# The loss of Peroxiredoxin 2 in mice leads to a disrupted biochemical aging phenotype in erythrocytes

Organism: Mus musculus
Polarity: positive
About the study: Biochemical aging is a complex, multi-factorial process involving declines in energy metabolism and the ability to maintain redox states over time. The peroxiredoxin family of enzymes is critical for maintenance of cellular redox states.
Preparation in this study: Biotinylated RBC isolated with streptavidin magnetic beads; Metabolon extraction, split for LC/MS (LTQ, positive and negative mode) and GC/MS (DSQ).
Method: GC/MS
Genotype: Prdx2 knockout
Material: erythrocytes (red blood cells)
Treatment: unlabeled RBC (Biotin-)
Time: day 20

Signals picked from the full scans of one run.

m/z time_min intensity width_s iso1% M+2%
279.3 17.82 7.8e4 2 - -
269.0 17.82 7.8e4 1 - -
284.2 17.83 9.7e4 2 - -
134.1 17.83 7.6e4 5 - -
328.1 17.83 6.8e4 3 - -
326.0 17.84 9.0e4 5 - -
77.1 17.84 6.7e4 5 - -
268.2 17.84 9.8e4 3 - -
252.2 17.84 6.4e4 1 - -
205.8 17.86 1.6e5 1 - -
264.6 17.86 7.1e4 1 - -
72.2 17.86 2.2e5 3 - -
206.3 17.87 3.2e5 4 - -
416.0 17.87 7.1e4 1 - -
355.5 17.87 6.5e4 1 - -
88.9 17.87 6.4e4 1 - -
343.0 17.87 1.1e5 5 - -
266.2 17.87 6.7e4 6 - -
267.4 17.87 1.1e5 2 - -
324.3 17.87 6.9e4 2 - -
415.0 17.88 1.1e5 2 - -
194.0 17.88 8.4e4 2 - -
340.0 17.88 6.6e4 3 - -
59.1 17.89 9.6e4 3 - -
117.0 17.89 7.6e4 2 - -
195.1 17.89 7.0e4 1 - -
295.1 17.89 7.0e4 3 - -
149.1 17.89 1.1e5 3 - -
97.0 17.89 8.2e4 2 - -
131.1 17.89 7.0e4 2 - -
220.9 17.90 1.6e5 2 - -
146.3 17.90 9.0e4 3 - -
197.1 17.90 6.9e4 3 - -
430.1 17.91 7.0e4 2 - -
324.8 17.91 8.7e4 3 - -
356.1 17.92 1.0e5 2 - -
326.4 17.92 8.9e4 2 - -
251.0 17.92 7.2e4 2 - -
103.0 17.92 6.7e4 3 - -
279.9 17.92 1.0e5 1 - -
